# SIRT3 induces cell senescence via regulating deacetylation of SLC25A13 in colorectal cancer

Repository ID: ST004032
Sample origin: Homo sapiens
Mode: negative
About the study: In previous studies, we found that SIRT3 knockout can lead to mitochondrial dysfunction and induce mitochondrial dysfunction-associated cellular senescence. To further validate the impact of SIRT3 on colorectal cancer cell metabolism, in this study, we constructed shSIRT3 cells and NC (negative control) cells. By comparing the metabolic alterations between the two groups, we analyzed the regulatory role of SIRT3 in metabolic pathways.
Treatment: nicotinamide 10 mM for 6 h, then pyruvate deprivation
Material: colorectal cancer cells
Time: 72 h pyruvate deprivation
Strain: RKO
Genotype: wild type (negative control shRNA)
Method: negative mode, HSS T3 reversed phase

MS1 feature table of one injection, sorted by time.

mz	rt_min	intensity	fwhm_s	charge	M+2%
144.0437	9.78	1.6e6	5	-	-
507.1853	9.78	2.2e5	6	-	-
460.2106	9.78	1.9e5	4	-	-
386.2104	9.79	7.9e5	8	1	-
321.1905	9.79	3.4e5	9	-	-
145.0852	9.81	1.9e6	5	-	-
217.0409	9.81	1.1e6	14	-	-
226.1071	9.81	9.2e5	5	-	-
107.0344	9.84	9.9e5	109	-	-
401.0762	9.84	4.3e5	11	1	-
226.1434	9.84	2.4e5	5	-	-
291.0796	9.84	1.6e5	4	-	-
200.0913	9.86	4.4e5	6	-	-
374.2532	9.86	3.9e5	6	-	-
421.1851	9.86	2.8e5	4	-	-
156.1012	9.86	1.8e5	4	-	-
218.0443	9.86	1.6e5	13	-	-
220.9533	9.86	1.6e5	5	-	-
118.0280	9.87	3.7e5	181	-	-
185.1167	9.87	1.7e5	67	-	-
362.8740	9.91	4.2e5	149	-	-
156.0471	9.91	2.0e5	4	-	-
359.1270	9.91	1.8e5	5	-	-
200.0371	9.91	1.7e5	4	-	-
299.9179	9.91	1.6e5	82	-	-
602.3092	9.92	1.5e6	12	1	-
163.0383	9.92	5.1e5	7	-	-
474.2261	9.92	2.0e5	8	-	-
187.0054	9.92	1.8e5	24	-	-
450.1687	9.94	4.9e5	5	-	-
167.9300	9.94	3.6e5	52	-	-
260.0916	9.96	1.2e6	5	1	-
491.1905	9.96	1.6e5	10	-	-
482.1405	9.97	3.4e5	5	-	-
91.0282	9.97	3.0e5	8	-	-
543.2470	9.97	1.7e5	5	-	-
207.0495	10.02	9.5e5	522	-	-
337.1855	10.02	4.8e5	5	-	-
416.2461	10.02	3.8e5	14	-	-
104.0235	10.02	2.4e5	97	-	-
102.9549	10.02	1.8e5	59	-	-
169.0853	10.02	1.7e5	18	-	-
357.2203	10.04	1.7e6	8	1	-
159.1009	10.04	5.3e5	6	-	-
260.0586	10.06	5.5e5	8	-	-
301.2120	10.06	5.0e5	5	-	-
234.0759	10.06	2.9e5	6	-	-
158.0706	10.07	5.3e5	16	-	-
251.0912	10.07	2.3e5	7	-	-
193.0490	10.09	6.5e5	5	-	-
475.1591	10.09	3.1e5	19	-	-
473.1432	10.09	1.9e5	19	-	-
370.1678	10.11	1.7e6	5	1	-
423.1215	10.11	2.4e5	5	-	-
269.1383	10.11	1.8e5	18	-	-
283.1361	10.12	6.2e5	5	-	-
91.0282	10.12	3.4e5	31	-	-
137.0225	10.14	2.0e6	8	1	8
150.0001	10.14	1.5e6	6	-	-
273.1333	10.14	9.7e5	5	-	-
459.1644	10.14	6.2e5	14	1	-
505.1700	10.14	3.0e5	8	-	-
241.0493	10.16	7.6e5	6	1	-
213.1117	10.16	4.9e5	9	-	-
93.0327	10.16	4.2e5	8	-	-
507.1854	10.16	2.5e5	8	-	-
450.1718	10.16	1.8e5	4	-	-
305.0952	10.17	1.8e5	6	-	-
673.3824	10.21	2.6e5	9	1	-
370.2303	10.21	1.7e5	12	-	-
417.1804	10.22	3.5e5	4	-	-
526.2208	10.24	1.3e6	5	1	-
287.1389	10.24	2.9e5	6	-	-
258.1521	10.24	2.6e5	5	-	-
371.2425	10.24	2.6e5	18	-	-
155.0696	10.24	2.0e5	6	-	-
464.1841	10.26	1.1e6	7	1	-
428.1114	10.26	2.1e5	5	-	-
369.2267	10.27	6.8e5	13	-	-
285.1250	10.29	7.2e5	35	-	-
171.1009	10.29	4.6e5	27	-	-
124.0497	10.29	4.5e5	160	-	-
225.1118	10.29	3.7e5	8	-	-
82.0392	10.29	1.8e5	90	-	-
226.1071	10.31	1.9e5	8	-	-
134.8632	10.31	1.8e5	75	-	-
506.3226	10.31	1.8e5	21	-	-
168.0285	10.31	1.8e5	15	-	-
602.3087	10.32	4.0e5	18	-	-
401.0770	10.34	9.1e5	6	1	-
396.0853	10.34	6.2e5	6	-	-
289.1004	10.36	2.0e6	6	1	-
828.4212	10.36	1.9e5	4	-	-
527.3542	10.37	1.8e6	5	1	-
418.0671	10.37	3.6e5	5	-	-
604.3252	10.37	1.9e5	7	-	-
207.0648	10.37	1.7e5	12	-	-
278.1515	10.39	9.3e5	5	-	-
305.1705	10.39	7.3e5	5	-	-
197.8063	10.39	6.5e5	16	-	-
195.8092	10.39	6.4e5	9	-	-
438.2874	10.39	6.1e5	43	-	-
96.8363	10.39	5.8e5	6	-	-
342.0998	10.39	4.7e5	6	-	-
199.8034	10.39	3.9e5	8	-	-
116.0236	10.39	2.7e5	66	-	-
280.1486	10.39	2.1e5	5	-	-
228.9927	10.39	1.9e5	41	-	-
310.1624	10.40	2.2e6	6	-	-
498.1686	10.40	6.9e5	5	1	-
737.5058	10.40	5.0e5	6	1	-
491.1907	10.40	4.6e5	13	1	-
225.1482	10.40	4.1e5	6	-	-
243.1726	10.40	3.1e5	5	-	-
426.1436	10.40	3.1e5	6	-	-
390.1052	10.40	2.6e5	5	-	-
222.1123	10.40	2.4e5	4	-	-
264.1567	10.40	1.9e5	4	-	-
159.1009	10.42	4.8e5	7	-	-
504.2694	10.42	4.2e5	53	-	-
248.5804	10.42	3.2e5	75	-	-
412.3164	10.44	1.4e6	5	1	-
189.9300	10.44	3.3e5	142	-	-
457.1486	10.44	2.2e5	15	-	-
135.0487	10.44	1.8e5	167	-	-
374.2533	10.44	1.7e5	11	-	-
590.3443	10.44	1.7e5	55	-	-
506.3321	10.45	4.2e5	5	-	-
464.3131	10.47	6.0e5	53	-	-
179.0546	10.47	4.2e5	181	-	-
241.0709	10.47	3.8e5	81	-	-
479.2954	10.50	1.1e6	87	-	-
248.0963	10.50	1.1e6	5	-	-
114.0541	10.50	4.8e5	6	-	-
271.1111	10.50	4.5e5	5	-	-
138.0654	10.50	3.3e5	80	-	-
311.0920	10.50	2.7e5	5	-	-
528.2922	10.50	2.0e5	5	-	-
155.8638	10.52	2.7e5	7	-	-
146.0229	10.52	2.5e5	161	-	-
685.1980	10.54	1.9e6	9	1	11
227.1275	10.54	5.7e5	9	-	-
201.1481	10.54	2.0e5	12	-	-
253.1433	10.54	1.9e5	6	-	-
443.1693	10.55	1.3e6	6	-	-
489.1750	10.55	7.3e5	6	-	-
255.0651	10.55	6.1e5	6	-	-
221.0806	10.55	2.1e5	11	-	-
367.2112	10.55	1.7e5	31	-	-
312.1238	10.57	2.8e5	11	-	-
173.1166	10.59	4.3e5	10	-	-
171.0182	10.59	4.2e5	32	-	-
226.0681	10.59	3.1e5	5	-	-
327.2164	10.59	2.0e5	9	-	-
254.1750	10.60	2.9e5	4	-	-
465.3161	10.62	1.8e5	48	-	-
234.0629	10.62	1.7e5	12	-	-
376.2688	10.64	4.6e5	6	-	-
181.9723	10.64	4.1e5	7	-	-
510.3181	10.64	3.5e5	56	-	-
484.2751	10.64	3.1e5	28	-	-
505.1698	10.64	3.0e5	8	-	-
183.1374	10.64	2.1e5	10	-	-
657.3878	10.65	1.9e6	10	1	10
165.9773	10.65	1.3e6	6	-	-
885.5459	10.65	1.0e6	62	-	-
883.5310	10.65	1.0e6	67	-	-
90.9317	10.65	4.4e5	144	-	-
154.9887	10.65	4.4e5	4	-	-
571.2867	10.65	3.9e5	115	1	-
635.2580	10.65	2.8e5	89	-	-
96.8365	10.65	2.1e5	7	-	-
183.0031	10.69	6.5e5	6	-	-
285.2060	10.69	4.8e5	8	-	-
931.6123	10.69	1.8e5	25	-	-
623.2575	10.69	1.7e5	44	-	-
151.0383	10.70	3.5e5	11	-	-
112.0215	10.70	1.9e5	37	-	-
325.2001	10.70	1.8e5	5	-	-
134.0453	10.72	2.1e6	88	-	-
229.1432	10.72	1.2e6	6	-	-
531.3040	10.72	3.3e5	23	-	-
557.3187	10.74	1.1e6	23	1	-
475.1957	10.74	9.2e5	6	1	-
387.2848	10.74	8.6e5	5	-	-
152.0335	10.74	6.7e5	7	-	-
612.2585	10.74	5.6e5	20	1	-
884.5342	10.74	5.5e5	68	-	-
195.8093	10.74	3.7e5	6	-	-
366.2036	10.74	3.5e5	4	-	-
153.8667	10.74	3.4e5	28	-	-
584.3548	10.74	1.8e5	26	-	-
102.9549	10.74	1.8e5	37	-	-
608.3157	10.75	1.5e6	22	-	-
256.1906	10.75	1.1e6	5	-	-
129.9739	10.75	3.8e5	133	-	-
353.2319	10.75	3.7e5	9	-	-
430.0818	10.75	1.6e5	16	-	-
530.3003	10.77	1.2e6	21	-	-
532.2961	10.77	4.1e5	24	-	-
96.8355	10.77	3.5e5	23	-	-
487.1594	10.77	3.0e5	11	-	-
578.3558	10.77	1.7e5	24	-	-
480.3079	10.78	1.9e6	22	1	-
445.1851	10.78	9.3e5	6	1	-
1035.6598	10.78	5.2e5	12	1	-
149.0586	10.78	4.5e5	6	-	-
481.1613	10.78	2.4e5	4	-	-
496.2667	10.78	1.8e5	32	-	-
583.3347	10.78	1.8e5	24	-	-
540.2735	10.78	1.7e5	17	-	-
600.3213	10.80	1.0e6	63	-	-
886.5496	10.80	5.3e5	77	-	-
481.2554	10.80	4.4e5	82	-	-
540.3719	10.80	3.4e5	24	-	-
690.2996	10.80	3.2e5	49	-	-
688.2586	10.80	2.9e5	21	-	-
182.0078	10.80	2.2e5	30	-	-
540.3635	10.80	1.9e5	9	-	-
641.2087	10.80	1.7e5	6	-	-
609.3194	10.82	4.5e5	21	-	-
273.0725	10.82	3.2e5	4	-	-
888.6206	10.82	2.1e5	47	-	-
253.1433	10.84	1.0e6	6	-	-
248.0789	10.84	9.5e5	78	-	-
173.9244	10.85	4.3e5	23	-	-
811.5295	10.85	4.0e5	77	-	-
601.3240	10.87	3.2e5	66	-	-
761.5133	10.87	2.5e5	71	-	-
396.2139	10.87	2.4e5	4	-	-
323.1674	10.87	1.7e5	29	-	-
284.1856	10.88	2.5e5	12	-	-
321.0900	10.88	2.1e5	4	-	-
110.0422	10.90	1.7e5	17	-	-
258.1521	10.92	1.6e6	15	-	-
269.1383	10.92	1.6e6	8	1	-
173.1166	10.92	7.5e5	6	-	-
857.5148	10.92	6.2e5	61	-	-
552.2711	10.92	3.8e5	45	-	-
171.9452	10.92	2.1e5	45	-	-
200.1177	10.93	1.4e6	7	1	-
324.1989	10.93	4.9e5	4	-	-
429.0784	10.93	4.2e5	39	-	-
169.0853	10.93	2.4e5	7	-	-
325.2010	10.93	2.2e5	8	-	-
510.2902	10.95	5.2e5	48	-	-
315.1800	10.95	3.8e5	5	-	-
722.5085	10.95	2.4e5	11	-	-
92.9271	10.95	2.0e5	122	-	-
297.1182	10.97	1.3e6	5	-	-
329.2320	10.97	7.0e5	11	1	-
251.1128	10.97	6.9e5	5	-	-
481.0401	10.97	3.6e5	5	-	-
343.0709	10.98	1.4e6	8	1	-
439.1510	10.98	1.3e6	5	1	37
786.5262	10.98	1.3e6	63	-	-
227.1275	10.98	3.7e5	7	-	-
266.1503	10.98	3.5e5	34	-	-
333.0902	10.98	2.1e5	6	-	-
698.5099	10.98	1.9e5	8	-	-
859.5263	10.98	1.7e5	56	-	-
422.2296	11.00	8.9e5	5	-	-
430.3158	11.00	1.9e5	8	-	-
584.2968	11.00	1.8e5	55	-	-
438.2979	11.02	1.3e6	20	1	-
289.0680	11.02	1.1e6	6	-	-
290.1961	11.02	5.3e5	8	-	-
760.5105	11.02	5.1e5	51	-	-
447.0890	11.02	4.6e5	36	-	-
177.0904	11.02	3.0e5	5	-	-
172.0784	11.02	2.2e5	6	-	-
146.9216	11.02	2.0e5	68	-	-
517.1332	11.02	1.7e5	14	-	-
397.2244	11.02	1.7e5	72	-	-
311.2216	11.03	2.3e5	12	-	-
185.1166	11.03	2.2e5	9	-	-
350.0085	11.03	1.9e5	4	-	-
243.1589	11.05	1.6e6	6	1	-
569.3638	11.05	6.4e5	22	-	-
187.1323	11.05	5.1e5	6	-	-
494.2869	11.05	3.4e5	13	-	-
775.5920	11.05	3.4e5	50	-	-
621.3013	11.05	2.8e5	62	-	-
145.0851	11.05	1.7e5	11	-	-
489.1748	11.06	3.1e5	7	-	-
131.0348	11.06	1.6e5	11	-	-
309.1729	11.08	7.4e5	43	-	-
259.1554	11.08	2.6e5	13	-	-
562.2221	11.08	2.4e5	27	-	-
466.2919	11.10	9.5e5	22	1	-
530.2840	11.10	7.2e5	17	1	-
528.2713	11.10	6.8e5	46	-	-
506.2868	11.10	5.5e5	53	-	-
558.2814	11.10	4.6e5	42	-	-
582.3390	11.10	2.2e5	15	-	-
689.4926	11.10	2.0e5	69	-	-
585.3016	11.10	1.7e5	50	-	-
422.2297	11.11	2.1e6	6	1	-
286.1284	11.11	2.1e6	5	1	-
483.2710	11.11	1.7e6	79	-	-
99.0068	11.11	1.1e6	7	-	-
810.5260	11.11	8.7e5	52	-	-
269.1384	11.11	5.2e5	6	-	-
470.2872	11.11	3.9e5	5	-	-
789.5813	11.11	3.8e5	21	-	-
687.5396	11.11	3.3e5	63	-	-
206.0629	11.11	2.9e5	5	-	-
354.1155	11.11	2.6e5	4	-	-
502.2924	11.11	2.0e5	28	-	-
89.9238	11.11	2.0e5	173	-	-
553.3604	11.11	2.0e5	8	-	-
720.4932	11.11	1.9e5	26	-	-
672.4950	11.11	1.8e5	12	-	-
468.2712	11.13	1.1e6	5	-	-
445.1850	11.13	6.5e5	7	1	-
494.2509	11.13	3.6e5	28	-	-
858.5181	11.13	3.3e5	51	-	-
595.2869	11.13	3.0e5	34	-	-
249.0215	11.13	2.0e5	4	-	-
727.5443	11.13	1.9e5	9	-	-
287.0880	11.13	1.6e5	4	-	-
192.9272	11.15	1.1e6	185	-	-
492.1940	11.15	6.4e5	6	-	-
450.2607	11.15	5.2e5	15	1	-
166.0492	11.15	3.8e5	15	-	-
193.0853	11.15	2.9e5	4	-	-
149.0589	11.15	2.2e5	5	-	-
260.9152	11.15	1.8e5	50	-	-
813.5376	11.15	1.7e5	8	-	-
544.2656	11.15	1.6e5	7	-	-
194.9227	11.16	4.8e5	152	-	-
484.2745	11.16	4.6e5	19	-	-
469.2553	11.16	3.3e5	52	-	-
229.1432	11.16	2.2e5	16	-	-
795.5481	11.16	2.1e5	44	-	-
473.1797	11.18	1.3e6	7	1	-
787.5296	11.18	6.5e5	54	-	-
448.3051	11.18	5.9e5	5	1	-
331.2476	11.18	5.3e5	7	-	-
720.5351	11.18	4.7e5	28	-	-
285.2058	11.18	3.4e5	16	-	-
554.2867	11.18	3.2e5	28	-	-
767.5400	11.18	1.9e5	56	-	-
619.2863	11.19	1.8e6	39	-	-
446.2296	11.19	1.0e6	5	-	-
736.5473	11.19	3.1e5	48	-	-
612.3494	11.19	2.6e5	27	-	-
568.2654	11.19	2.3e5	53	-	-
358.2585	11.19	2.1e5	13	-	-
92.2892	11.19	1.8e5	17	-	-
526.2556	11.21	3.1e5	36	-	-
744.5490	11.21	2.8e5	23	-	-
851.5600	11.21	2.8e5	13	-	-
714.2745	11.21	2.2e5	18	-	-
282.2063	11.23	2.0e6	4	1	-
241.1432	11.23	1.4e6	4	-	-
534.2815	11.23	1.1e6	4	1	-
293.1782	11.23	9.1e5	39	-	-
214.1334	11.23	7.8e5	12	-	-
303.1436	11.23	6.8e5	4	-	-
763.5651	11.23	6.7e5	28	-	-
583.3343	11.23	6.4e5	11	-	-
283.1361	11.23	5.3e5	32	-	-
635.3347	11.23	3.7e5	12	-	-
780.5638	11.23	3.3e5	16	-	-
197.1530	11.23	3.3e5	4	-	-
557.3193	11.23	3.1e5	23	-	-
558.3121	11.23	2.9e5	22	-	-
616.3595	11.23	2.8e5	23	-	-
529.2744	11.23	2.7e5	55	-	-
829.6401	11.23	2.3e5	65	-	-
505.3112	11.23	1.9e5	25	-	-
165.0540	11.23	1.9e5	8	-	-
321.1306	11.24	8.4e5	5	-	-
299.1487	11.24	5.7e5	5	-	-
382.0709	11.24	2.2e5	4	-	-
793.5345	11.24	2.0e5	52	-	-
491.1905	11.29	2.2e6	5	1	-
227.1275	11.29	9.5e5	7	-	-
313.2372	11.29	8.5e5	11	1	-
523.2851	11.29	5.0e5	23	-	-
506.3224	11.31	1.6e6	8	1	-
556.3158	11.31	9.3e5	7	-	-
829.5765	11.31	6.5e5	51	-	-
638.2742	11.31	5.6e5	19	1	-
857.5145	11.31	5.3e5	19	-	-
83.0640	11.31	3.7e5	34	-	-
595.2865	11.31	3.4e5	26	-	-
555.2705	11.31	3.2e5	28	-	-
723.4974	11.31	3.2e5	34	-	-
582.2816	11.31	2.7e5	79	-	-
255.1048	11.31	2.3e5	54	-	-
887.5534	11.31	2.3e5	58	-	-
854.5859	11.31	2.2e5	65	-	-
89.5101	11.31	2.2e5	54	-	-
833.5990	11.31	2.1e5	39	-	-
584.3373	11.31	2.1e5	11	-	-
812.5367	11.31	2.0e5	36	-	-
455.2398	11.31	1.7e5	9	-	-
688.5436	11.31	1.7e5	11	-	-
